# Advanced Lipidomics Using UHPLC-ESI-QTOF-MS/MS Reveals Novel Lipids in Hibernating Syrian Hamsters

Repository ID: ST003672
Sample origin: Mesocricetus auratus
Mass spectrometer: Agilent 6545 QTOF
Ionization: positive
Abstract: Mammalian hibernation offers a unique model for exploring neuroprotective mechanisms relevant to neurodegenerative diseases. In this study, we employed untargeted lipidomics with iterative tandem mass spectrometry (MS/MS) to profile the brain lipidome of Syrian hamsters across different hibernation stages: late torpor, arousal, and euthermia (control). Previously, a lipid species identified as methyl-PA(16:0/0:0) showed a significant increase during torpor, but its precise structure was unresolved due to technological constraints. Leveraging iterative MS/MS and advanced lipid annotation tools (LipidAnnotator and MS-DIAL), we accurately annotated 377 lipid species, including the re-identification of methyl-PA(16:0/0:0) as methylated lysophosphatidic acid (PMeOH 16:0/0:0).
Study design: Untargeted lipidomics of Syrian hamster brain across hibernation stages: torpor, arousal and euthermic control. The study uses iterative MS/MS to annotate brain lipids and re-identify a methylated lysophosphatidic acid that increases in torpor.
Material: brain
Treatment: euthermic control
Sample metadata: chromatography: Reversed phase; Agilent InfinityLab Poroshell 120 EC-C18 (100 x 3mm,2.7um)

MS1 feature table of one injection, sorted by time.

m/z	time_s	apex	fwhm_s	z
114.110	15	5.7e2	20	-
157.975	19	6.5e2	22	-
209.163	29	5.4e2	21	-
210.197	35	5.7e2	19	-
395.305	41	1.4e3	4	-
429.290	41	1.3e3	4	-
409.321	41	1.2e3	3	-
457.321	41	1.1e3	3	-
423.336	41	1.0e3	3	-
399.358	41	6.8e2	4	-
106.087	41	5.7e2	5	-
343.054	42	3.8e3	4	-
430.388	42	8.1e2	9	-
144.066	43	3.9e3	4	-
218.104	43	2.8e3	5	-
348.071	43	2.6e3	4	-
139.050	43	2.3e3	5	-
282.118	43	1.7e3	5	-
202.107	43	1.5e3	3	-
358.208	43	1.4e3	3	-
402.233	43	1.2e3	4	-
172.097	43	8.9e2	14	-
112.051	43	8.6e2	7	-
128.071	43	8.4e2	4	-
314.181	43	7.4e2	6	-
170.118	43	5.6e2	14	-
103.039	44	4.5e3	4	-
192.123	44	4.3e3	9	-
784.489	44	4.0e3	3	-
122.071	44	3.7e3	5	-
178.009	44	3.4e3	4	-
115.050	44	3.1e3	5	-
327.141	44	3.0e3	3	-
262.165	44	2.7e3	3	-
241.155	44	2.7e3	6	-
249.156	44	2.6e3	7	-
265.112	44	2.3e3	6	-
129.066	44	2.1e3	6	-
204.123	44	2.0e3	4	-
214.006	44	1.8e3	4	-
229.154	44	1.2e3	6	-
116.035	44	1.1e3	6	-
112.896	45	5.1e3	3	-
191.040	45	4.8e3	3	-
104.992	45	3.4e3	5	-
215.964	45	3.3e3	4	-
761.393	45	3.1e3	3	-
305.157	45	2.9e3	4	-
114.893	45	2.9e3	3	-
169.059	45	2.7e3	6	-
199.991	45	2.5e3	3	-
148.035	45	2.5e3	3	-
229.980	45	2.0e3	3	-
415.254	45	1.9e3	5	-
184.095	45	1.5e3	3	-
140.069	45	1.3e3	9	-
163.153	45	1.2e3	4	-
101.071	45	1.0e3	7	-
489.318	45	8.9e2	8	-
445.291	45	6.7e2	9	-
621.395	45	5.4e2	6	-
283.175	46	4.9e3	5	1
327.201	46	4.9e3	6	-
222.988	46	4.7e3	3	-
300.202	46	4.3e3	5	-
231.939	46	3.6e3	5	-
284.972	46	3.5e3	3	-
371.228	46	2.7e3	7	-
260.931	46	2.2e3	3	-
193.983	46	2.1e3	4	-
491.300	46	1.6e3	4	-
276.905	46	1.6e3	3	-
209.957	46	1.4e3	4	-
459.309	46	1.2e3	4	-
503.334	46	1.0e3	5	-
223.972	46	9.1e2	3	-
463.267	46	8.2e2	5	-
378.216	46	8.0e2	7	-
547.360	46	6.6e2	5	-
533.344	46	6.5e2	6	-
147.077	47	5.3e3	9	-
119.036	47	1.3e3	5	-
268.104	47	1.3e3	4	-
138.914	47	1.3e3	3	-
110.035	47	1.2e3	5	-
247.912	47	1.2e3	5	-
166.053	47	1.1e3	7	-
192.040	47	7.6e2	4	-
206.138	47	6.6e2	5	-
212.164	47	6.4e2	4	-
240.153	47	6.1e2	6	-
226.180	48	3.6e3	4	-
202.180	48	3.0e3	4	-
188.069	48	2.9e3	4	-
150.111	48	2.8e3	5	-
302.243	48	2.0e3	3	-
282.147	48	1.8e3	4	-
152.106	48	1.5e3	6	-
182.081	48	1.1e3	10	-
169.097	48	6.8e2	18	-
336.948	48	6.7e2	5	-
273.926	48	6.3e2	8	-
298.993	49	1.1e3	9	-
107.050	49	1.0e3	5	-
226.024	49	7.9e2	5	-
260.196	49	7.9e2	4	-
485.288	49	6.4e2	10	-
170.092	49	5.8e2	9	-
351.215	50	1.6e3	5	-
127.039	50	1.3e3	26	-
441.189	50	8.9e2	11	-
251.186	50	7.1e2	24	-
178.108	51	1.5e3	12	-
161.129	51	1.4e3	20	-
109.029	51	8.2e2	24	-
225.016	51	6.1e2	38	-
238.144	51	6.0e2	79	-
203.149	52	2.0e3	7	-
160.902	52	1.7e3	18	-
176.876	52	1.4e3	12	-
214.180	52	1.1e3	4	-
152.071	52	7.7e2	8	-
301.218	52	5.8e2	13	-
144.102	53	1.7e3	23	-
138.092	53	8.0e2	5	-
510.306	53	6.1e2	6	-
318.276	54	4.9e3	3	1
211.170	54	1.4e3	4	-
189.134	54	1.3e3	16	-
193.159	54	1.0e3	5	-
440.350	54	8.8e2	9	-
109.102	54	8.6e2	10	-
466.280	54	6.9e2	6	-
167.084	54	5.5e2	5	-
266.151	55	1.3e3	5	-
320.974	55	1.3e3	19	-
286.248	55	1.0e3	5	-
222.029	55	7.4e2	19	-
485.358	56	2.5e3	3	1
243.182	56	1.3e3	4	-
131.163	56	7.4e2	16	-
410.302	56	6.9e2	8	-
418.243	57	3.6e3	3	-
459.270	57	3.1e3	3	-
144.927	57	2.0e3	41	-
250.179	57	6.3e2	7	-
445.233	58	2.1e3	3	-
283.019	58	1.7e3	41	-
185.077	58	1.0e3	31	-
337.146	58	7.9e2	13	-
130.097	59	1.9e3	27	-
279.093	59	1.1e3	200	-
458.358	59	8.6e2	13	-
243.026	59	6.3e2	25	-
659.375	60	3.3e3	4	1
289.154	60	3.0e3	3	-
183.078	60	2.7e3	3	-
325.227	60	1.8e3	5	-
158.092	60	9.9e2	24	-
180.126	60	6.7e2	49	-
559.425	60	5.9e2	15	-
202.217	60	5.6e2	29	-
618.348	61	4.0e3	4	-
206.056	61	1.3e3	21	-
176.123	62	3.1e3	33	1
430.244	62	1.4e3	4	-
400.292	63	8.5e2	209	-
180.903	63	8.3e2	24	-
107.086	64	9.2e2	9	-
281.138	65	4.7e3	4	-
135.080	65	3.0e3	4	-
453.167	65	2.5e3	4	-
460.269	65	2.3e3	4	-
397.201	65	1.9e3	4	-
295.117	65	1.9e3	4	-
574.337	65	1.6e3	4	-
560.322	65	1.6e3	4	-
548.321	65	1.6e3	4	-
516.331	65	1.3e3	4	-
544.363	65	1.3e3	4	-
562.337	65	1.2e3	4	1
488.300	65	1.2e3	4	-
437.193	65	1.0e3	7	-
511.280	65	8.6e2	4	-
545.322	65	7.2e2	4	-
818.453	66	1.4e3	4	-
859.479	66	8.0e2	4	-
111.075	66	6.4e2	32	-
189.160	67	7.4e2	31	-
225.195	67	5.4e2	46	-
327.232	68	1.2e3	8	-
367.224	68	5.5e2	21	-
382.282	68	5.4e2	15	-
287.208	69	1.2e3	175	-
228.269	69	7.4e2	6	-
599.388	69	6.9e2	7	-
172.114	69	5.9e2	17	-
130.087	70	1.5e3	52	-
319.228	70	6.0e2	13	-
135.044	71	9.9e2	64	-
